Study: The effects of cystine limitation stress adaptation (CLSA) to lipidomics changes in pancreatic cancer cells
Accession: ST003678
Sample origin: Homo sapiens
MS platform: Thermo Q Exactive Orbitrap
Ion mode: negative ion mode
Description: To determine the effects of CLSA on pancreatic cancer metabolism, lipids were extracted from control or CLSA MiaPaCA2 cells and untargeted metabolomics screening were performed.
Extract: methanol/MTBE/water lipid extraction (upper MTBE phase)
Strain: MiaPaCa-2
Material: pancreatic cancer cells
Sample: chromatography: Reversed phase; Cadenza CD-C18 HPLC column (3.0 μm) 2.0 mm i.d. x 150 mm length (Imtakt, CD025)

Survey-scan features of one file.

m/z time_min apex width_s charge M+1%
776.550 18.46 1.6e8 9 1 48
720.501 18.46 8.6e6 9 1 45
821.523 18.46 1.1e6 9 1 53
788.529 18.48 2.9e6 8 - -
844.542 18.48 7.7e5 13 1 37
748.536 18.51 2.9e6 5 1 46
733.506 18.51 1.7e6 5 1 60
834.570 18.51 1.3e6 10 1 52
738.512 18.51 1.2e6 7 1 56
173.046 18.51 1.2e6 10 - -
580.496 18.51 1.0e6 9 - -
747.569 18.57 1.9e8 11 1 45
687.544 18.57 4.2e6 5 1 35
815.558 18.57 1.5e6 11 - -
906.621 18.60 2.8e7 11 1 55
911.570 18.60 2.9e6 14 1 58
697.486 18.60 8.1e5 12 - -
860.610 18.63 1.4e6 8 - -
794.540 18.63 8.2e5 8 1 69
828.580 18.67 6.7e7 12 1 52
885.555 18.67 3.7e6 11 1 42
773.587 18.67 3.7e6 11 1 42
671.468 18.67 7.3e5 15 - -
764.529 18.72 5.7e7 13 1 46
722.516 18.72 5.3e6 11 1 40
862.603 18.72 3.7e6 11 1 59
909.555 18.72 2.5e6 9 - -
802.565 18.74 1.2e8 12 1 49
790.543 18.74 1.2e7 13 1 46
870.554 18.74 7.4e5 18 - -
738.511 18.78 4.7e7 10 1 45
860.544 18.78 6.4e5 11 - -
706.344 18.82 1.5e6 9 - -
878.598 18.82 1.1e6 18 1 58
714.512 18.85 4.6e7 11 1 44
834.533 18.85 2.0e7 11 1 55
836.587 18.85 1.9e7 11 1 52
840.582 18.85 7.5e5 15 - -
688.496 18.89 3.3e7 11 1 44
772.534 18.89 1.3e7 11 1 51
662.479 18.89 2.4e6 9 1 48
746.516 18.96 7.4e7 12 1 49
744.567 18.96 4.0e7 12 1 52
852.583 18.96 1.9e6 12 1 55
710.517 18.96 1.4e6 9 - -
761.558 18.96 1.4e6 9 - -
736.532 18.96 1.1e6 16 1 62
814.506 18.96 8.0e5 9 - -
854.598 19.01 1.6e7 12 1 49
568.496 19.01 4.4e6 10 - -
862.601 19.01 8.8e5 9 - -
810.570 19.04 1.1e7 9 1 51
866.598 19.04 1.3e6 9 1 62
861.556 19.09 3.7e7 13 1 50
740.527 19.09 3.3e7 13 1 50
828.581 19.09 2.5e7 13 1 52
248.974 19.09 8.1e5 39 - -
786.570 19.09 7.2e5 11 - -
835.538 19.11 4.0e7 15 1 52
231.932 19.11 1.9e6 15 - -
838.553 19.11 9.7e5 11 - -
885.556 19.19 1.6e8 11 1 52
816.581 19.19 2.3e7 13 1 47
714.512 19.19 2.0e7 11 - -
774.549 19.19 9.5e6 13 1 48
911.571 19.19 5.5e6 13 1 53
773.539 19.19 2.8e6 13 - -
713.293 19.19 1.5e6 13 1 25
953.544 19.19 1.2e6 9 - -
749.587 19.23 1.1e7 11 1 49
760.555 19.23 2.8e6 11 1 51
734.538 19.23 2.7e6 11 1 47
908.636 19.23 7.5e5 9 - -
790.566 19.27 4.9e7 11 1 48
786.534 19.27 1.1e7 17 1 50
809.523 19.27 4.5e6 11 - -
864.619 19.27 3.5e6 13 1 72
752.529 19.27 7.0e5 19 - -
810.532 19.30 5.3e6 15 1 56
748.534 19.33 7.9e7 25 - -
747.522 19.33 4.3e7 10 - -
764.552 19.33 2.2e7 10 1 53
812.586 19.37 5.8e7 9 1 53
760.519 19.37 2.8e7 13 1 45
837.552 19.37 8.7e6 24 1 25
788.586 19.37 3.3e6 11 1 45
838.603 19.40 1.9e7 20 1 52
880.613 19.43 6.2e6 11 1 47
842.600 19.43 3.1e6 11 1 47
734.501 19.43 2.8e6 11 1 40
765.528 19.43 1.1e6 18 - -
766.545 19.45 9.8e6 12 1 46
762.571 19.48 2.5e7 10 1 47
736.554 19.48 2.3e7 10 1 46
854.598 19.48 1.3e7 13 1 56
774.550 19.48 7.3e6 10 1 45
786.571 19.48 3.0e6 10 1 45
778.544 19.48 2.4e6 17 1 42
721.507 19.48 1.8e6 10 - -
761.586 19.52 2.5e6 10 - -
